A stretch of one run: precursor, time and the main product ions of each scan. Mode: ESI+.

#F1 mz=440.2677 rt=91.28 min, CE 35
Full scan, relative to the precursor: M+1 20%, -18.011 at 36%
175.061 (21.29%)
191.036 (10.86%)
200.956 (28.61%)
203.207 (10.23%)
225.147 (7.11%)
255.319 (12.76%)
258.927 (16.76%)
261.144 (15.64%)
273.192 (17.43%)
278.980 (27.73%)
281.353 (42.70%)
321.017 (8.50%)
325.403 (51.76%)
328.051 (8.96%)
340.811 (6.02%)
351.361 (7.23%)
352.144 (5.90%)
353.424 (20.98%)
386.933 (43.73%)
404.299 (21.74%)
405.152 (16.81%)
408.825 (9.30%)
417.110 (22.92%)
420.368 (9.23%)
422.184 (100.00%)
425.199 (10.25%)

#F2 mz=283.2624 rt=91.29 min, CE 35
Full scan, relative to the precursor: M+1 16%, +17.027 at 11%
93.098 (4.33%)
97.026 (4.90%)
100.912 (10.85%)
109.062 (8.52%)
121.043 (2.89%)
123.102 (3.58%)
135.020 (6.50%)
137.015 (2.13%)
139.067 (3.22%)
164.951 (8.12%)
167.038 (7.28%)
177.070 (2.91%)
182.982 (3.67%)
191.192 (4.06%)
199.049 (2.48%)
225.121 (20.45%)
229.130 (2.97%)
239.210 (3.83%)
247.222 (55.42%)
253.096 (2.24%)
265.229 (100.00%)
271.922 (8.77%)

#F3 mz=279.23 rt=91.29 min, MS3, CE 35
80.919 (7.15%)
94.891 (3.79%)
97.082 (18.58%)
98.836 (5.63%)
109.054 (3.34%)
119.213 (7.28%)
121.006 (18.71%)
137.028 (18.12%)
143.061 (9.16%)
149.124 (3.95%)
155.097 (8.72%)
159.193 (29.44%)
161.016 (14.37%)
173.353 (6.56%)
182.971 (45.68%)
187.019 (9.59%)
189.202 (5.48%)
195.098 (10.96%)
197.385 (6.64%)
201.184 (7.16%)
209.064 (12.02%)
217.521 (3.35%)
221.233 (23.54%)
223.117 (8.58%)
237.059 (16.60%)
243.230 (20.97%)
261.275 (100.00%)
262.106 (4.19%)

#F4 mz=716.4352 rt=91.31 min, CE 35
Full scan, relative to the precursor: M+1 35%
309.222 (2.40%)
371.808 (2.71%)
373.424 (6.65%)
417.231 (2.12%)
507.425 (2.62%)
595.305 (21.01%)
611.534 (3.71%)
699.270 (100.00%)

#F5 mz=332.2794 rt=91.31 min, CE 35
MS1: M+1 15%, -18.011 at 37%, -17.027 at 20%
109.022 (4.90%)
111.152 (4.31%)
114.994 (4.22%)
121.133 (14.69%)
133.072 (14.33%)
156.900 (3.53%)
164.983 (9.75%)
177.113 (4.90%)
179.207 (4.55%)
197.137 (29.59%)
204.129 (3.87%)
208.162 (12.21%)
213.246 (5.62%)
221.248 (10.10%)
235.298 (10.81%)
239.199 (24.71%)
241.204 (5.64%)
243.153 (11.38%)
261.242 (7.44%)
283.074 (16.97%)
286.687 (12.51%)
301.164 (8.33%)
304.374 (5.57%)
314.335 (100.00%)
315.112 (32.54%)

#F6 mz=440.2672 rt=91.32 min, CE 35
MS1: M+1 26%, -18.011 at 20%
138.994 (11.03%)
145.067 (21.26%)
293.255 (10.77%)
338.990 (48.02%)
344.173 (14.79%)
351.997 (36.23%)
380.316 (15.39%)
394.331 (10.68%)
403.984 (13.34%)
405.058 (8.87%)
411.672 (12.10%)
422.238 (100.00%)
422.841 (54.83%)

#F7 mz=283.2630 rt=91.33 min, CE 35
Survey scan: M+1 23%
81.023 (4.96%)
95.025 (4.00%)
109.017 (5.87%)
115.051 (2.26%)
120.956 (4.45%)
129.075 (5.95%)
134.982 (12.01%)
136.881 (4.39%)
149.116 (2.27%)
151.059 (5.16%)
154.824 (3.62%)
181.109 (4.35%)
207.189 (5.41%)
212.081 (4.49%)
222.960 (5.36%)
225.039 (12.98%)
237.151 (2.10%)
247.277 (44.58%)
265.202 (100.00%)

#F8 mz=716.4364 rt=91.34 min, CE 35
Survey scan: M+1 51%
293.357 (2.44%)
309.199 (3.38%)
329.401 (3.99%)
373.401 (3.67%)
417.321 (4.04%)
423.229 (4.70%)
471.172 (2.91%)
489.476 (2.37%)
542.700 (2.09%)
595.365 (8.06%)
655.263 (3.09%)
669.833 (3.81%)
672.066 (3.57%)
680.657 (2.92%)
681.556 (6.45%)
699.343 (100.00%)

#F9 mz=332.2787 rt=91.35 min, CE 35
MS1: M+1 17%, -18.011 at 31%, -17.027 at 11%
110.843 (8.65%)
155.202 (6.93%)
157.170 (2.67%)
157.872 (8.34%)
169.062 (12.13%)
192.157 (4.37%)
198.990 (5.72%)
200.217 (4.35%)
209.135 (5.63%)
233.258 (5.34%)
239.203 (3.37%)
240.748 (7.22%)
251.268 (10.08%)
261.298 (20.59%)
279.211 (36.79%)
297.003 (15.38%)
300.793 (3.84%)
304.319 (19.19%)
314.090 (100.00%)
315.349 (6.53%)
323.940 (2.44%)

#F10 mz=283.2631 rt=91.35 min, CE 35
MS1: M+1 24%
94.976 (2.99%)
100.984 (4.30%)
114.992 (6.29%)
123.125 (2.66%)
131.096 (2.40%)
135.074 (7.04%)
140.934 (6.89%)
148.915 (2.95%)
151.140 (8.58%)
163.070 (13.02%)
177.211 (2.93%)
187.198 (4.28%)
199.047 (2.12%)
213.027 (2.83%)
225.048 (20.42%)
227.233 (10.27%)
247.262 (30.76%)
265.221 (100.00%)

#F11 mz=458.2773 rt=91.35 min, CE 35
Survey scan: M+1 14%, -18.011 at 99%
137.988 (5.74%)
159.092 (7.61%)
163.151 (7.56%)
185.137 (10.48%)
201.062 (5.91%)
229.126 (9.62%)
254.909 (8.15%)
305.185 (7.76%)
306.147 (9.88%)
341.308 (17.53%)
359.426 (5.42%)
364.360 (8.75%)
370.189 (30.96%)
372.226 (8.70%)
376.194 (5.92%)
386.671 (24.28%)
387.466 (7.18%)
391.181 (8.60%)
395.202 (12.40%)
401.241 (10.57%)
407.052 (7.18%)
411.881 (8.80%)
417.133 (7.35%)
422.087 (31.01%)
427.079 (15.03%)
430.407 (5.62%)
440.309 (100.00%)
441.311 (8.00%)

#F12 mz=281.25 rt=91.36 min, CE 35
93.096 (3.10%)
94.971 (5.22%)
121.076 (4.28%)
127.061 (3.37%)
133.082 (4.31%)
137.038 (6.79%)
138.877 (4.06%)
140.991 (3.77%)
146.949 (4.29%)
149.142 (4.76%)
152.951 (3.41%)
155.193 (2.99%)
161.105 (3.53%)
163.179 (7.07%)
169.082 (15.12%)
175.208 (7.48%)
183.092 (8.99%)
189.220 (4.93%)
197.065 (9.29%)
203.134 (4.34%)
205.264 (9.81%)
219.191 (4.99%)
221.240 (9.10%)
223.171 (11.71%)
235.204 (5.33%)
239.252 (34.42%)
245.160 (61.04%)
263.266 (100.00%)

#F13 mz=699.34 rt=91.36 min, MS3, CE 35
225.163 (13.42%)
252.068 (15.95%)
275.037 (10.80%)
436.090 (14.69%)
505.303 (33.84%)
595.507 (100.00%)
610.994 (46.61%)

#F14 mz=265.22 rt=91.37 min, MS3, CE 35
91.004 (8.63%)
94.937 (16.25%)
96.886 (14.72%)
109.038 (4.14%)
121.159 (12.49%)
137.171 (9.09%)
155.093 (28.91%)
162.969 (18.04%)
164.965 (10.80%)
176.783 (7.77%)
190.884 (8.65%)
195.441 (5.90%)
204.952 (16.55%)
219.396 (5.66%)
222.940 (6.85%)
247.286 (100.00%)

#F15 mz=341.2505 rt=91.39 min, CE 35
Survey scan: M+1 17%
167.047 (2.89%)
169.147 (2.11%)
172.969 (2.30%)
247.253 (5.64%)
287.270 (2.06%)
305.312 (8.72%)
313.295 (4.20%)
323.290 (100.00%)

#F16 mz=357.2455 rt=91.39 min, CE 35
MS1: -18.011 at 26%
136.923 (2.90%)
251.223 (33.86%)
315.181 (2.28%)
323.278 (2.63%)
341.286 (100.00%)

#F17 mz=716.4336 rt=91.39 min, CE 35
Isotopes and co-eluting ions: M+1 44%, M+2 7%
223.116 (3.21%)
353.131 (5.65%)
373.193 (2.57%)
401.163 (5.07%)
523.099 (4.50%)
551.545 (2.56%)
592.875 (3.00%)
595.398 (12.50%)
611.009 (5.99%)
611.641 (2.51%)
654.754 (2.15%)
698.726 (12.92%)
699.345 (100.00%)

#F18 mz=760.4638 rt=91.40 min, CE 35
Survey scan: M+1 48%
307.241 (2.15%)
311.044 (2.35%)
373.305 (3.32%)
417.213 (4.65%)
447.270 (2.85%)
460.524 (2.21%)
463.459 (2.01%)
507.533 (3.22%)
549.059 (4.77%)
567.125 (3.14%)
639.300 (17.68%)
655.459 (2.49%)
672.363 (2.01%)
742.667 (7.97%)
743.287 (100.00%)

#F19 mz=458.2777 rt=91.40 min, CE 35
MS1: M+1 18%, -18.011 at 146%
171.115 (15.99%)
206.121 (7.87%)
222.270 (26.59%)
229.179 (6.05%)
243.115 (18.86%)
248.292 (14.81%)
359.341 (11.47%)
368.936 (9.68%)
372.027 (5.46%)
391.304 (21.44%)
409.156 (7.20%)
411.661 (23.43%)
422.321 (19.10%)
439.751 (100.00%)
440.402 (52.54%)
441.266 (7.34%)
443.004 (8.36%)
443.665 (33.37%)

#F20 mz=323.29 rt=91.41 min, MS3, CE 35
82.960 (5.80%)
113.191 (11.43%)
134.962 (9.34%)
137.056 (4.77%)
138.953 (6.93%)
143.203 (20.46%)
147.131 (7.56%)
150.794 (12.29%)
152.979 (11.39%)
154.967 (5.92%)
156.635 (4.57%)
160.994 (8.51%)
163.197 (6.16%)
165.221 (3.90%)
169.106 (100.00%)
175.205 (4.40%)
179.147 (9.77%)
183.130 (53.17%)
197.144 (9.52%)
204.970 (6.77%)
233.237 (20.06%)
241.120 (8.98%)
245.322 (35.74%)
247.334 (55.52%)
265.048 (10.14%)
277.490 (4.07%)
300.531 (8.37%)
305.167 (76.27%)

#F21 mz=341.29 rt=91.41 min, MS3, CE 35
106.907 (5.34%)
109.222 (8.47%)
119.056 (4.88%)
132.829 (12.49%)
135.024 (4.32%)
137.236 (6.35%)
144.957 (24.78%)
151.122 (12.19%)
159.135 (11.00%)
160.957 (16.04%)
165.039 (12.99%)
172.881 (14.23%)
177.010 (38.77%)
187.127 (24.65%)
233.150 (61.67%)
247.235 (52.73%)
251.424 (93.07%)
303.294 (10.71%)
323.402 (100.00%)
335.781 (30.40%)

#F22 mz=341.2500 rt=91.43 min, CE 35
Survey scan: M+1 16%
131.125 (3.25%)
168.918 (2.25%)
183.058 (3.27%)
247.214 (2.58%)
295.111 (3.33%)
305.225 (9.14%)
313.345 (2.08%)
323.354 (100.00%)

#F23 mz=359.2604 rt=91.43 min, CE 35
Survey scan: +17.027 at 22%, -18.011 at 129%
132.914 (4.07%)
187.073 (2.50%)
233.098 (4.34%)
247.100 (6.77%)
251.261 (35.69%)
265.274 (17.87%)
323.253 (2.20%)
330.292 (2.78%)
341.360 (100.00%)

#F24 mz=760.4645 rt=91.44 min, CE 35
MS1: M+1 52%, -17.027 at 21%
223.162 (7.04%)
269.274 (4.97%)
329.390 (7.38%)
373.391 (21.06%)
396.987 (8.11%)
414.806 (4.44%)
416.685 (2.51%)
419.391 (7.59%)
505.291 (6.48%)
639.339 (11.02%)
655.407 (7.09%)
657.838 (2.34%)
699.391 (6.88%)
716.461 (4.78%)
743.395 (100.00%)

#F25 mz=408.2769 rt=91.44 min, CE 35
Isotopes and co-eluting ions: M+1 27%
120.921 (24.91%)
146.996 (6.61%)
151.036 (27.15%)
195.166 (13.04%)
201.186 (39.16%)
284.867 (31.13%)
286.917 (15.06%)
296.052 (15.39%)
318.804 (12.90%)
323.302 (31.15%)
359.252 (100.00%)
362.143 (24.56%)
372.168 (11.73%)
377.088 (41.36%)

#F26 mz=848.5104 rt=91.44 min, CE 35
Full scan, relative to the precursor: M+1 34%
251.142 (74.46%)
343.742 (31.13%)
352.952 (35.03%)
357.247 (35.08%)
415.194 (18.27%)
416.734 (33.98%)
441.035 (19.18%)
470.992 (35.11%)
515.453 (52.64%)
558.809 (23.58%)
678.447 (81.54%)
727.245 (7.54%)
744.701 (79.59%)
787.790 (13.87%)
831.358 (100.00%)

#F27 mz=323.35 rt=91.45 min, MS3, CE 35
97.232 (8.92%)
107.095 (9.88%)
141.250 (17.09%)
151.010 (4.93%)
154.978 (6.70%)
157.070 (29.44%)
161.390 (8.06%)
166.969 (8.81%)
169.078 (75.44%)
182.994 (69.58%)
183.664 (5.46%)
189.187 (6.38%)
197.322 (9.24%)
205.379 (19.35%)
207.189 (7.62%)
211.049 (7.14%)
237.260 (4.27%)
245.131 (12.70%)
247.239 (15.36%)
249.186 (4.71%)
253.145 (4.20%)
265.290 (7.93%)
269.150 (5.57%)
277.318 (18.44%)
281.058 (9.30%)
287.208 (8.75%)
295.214 (34.62%)
305.262 (100.00%)

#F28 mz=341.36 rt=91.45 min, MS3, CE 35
106.874 (7.87%)
119.282 (7.86%)
120.843 (25.37%)
132.779 (26.59%)
135.156 (9.72%)
141.347 (6.90%)
149.157 (36.77%)
159.039 (7.43%)
185.153 (6.89%)
187.214 (83.06%)
187.988 (7.07%)
189.041 (8.33%)
191.205 (6.00%)
201.367 (6.01%)
204.125 (8.31%)
232.668 (51.12%)
233.353 (37.13%)
247.458 (14.50%)
251.396 (33.96%)
257.322 (23.16%)
285.300 (6.00%)
313.210 (15.42%)
323.442 (100.00%)

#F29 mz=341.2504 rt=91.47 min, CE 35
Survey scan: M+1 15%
173.023 (2.52%)
313.311 (3.12%)
323.374 (100.00%)

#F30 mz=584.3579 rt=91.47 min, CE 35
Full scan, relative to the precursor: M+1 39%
463.258 (12.83%)
567.157 (100.00%)
567.796 (4.97%)

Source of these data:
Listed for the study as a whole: food metagenome, blank sample
Mass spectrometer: LTQ-FT (Thermo Fisher Scientific)
This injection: organism: food metagenome; food: Liquid milk
Project: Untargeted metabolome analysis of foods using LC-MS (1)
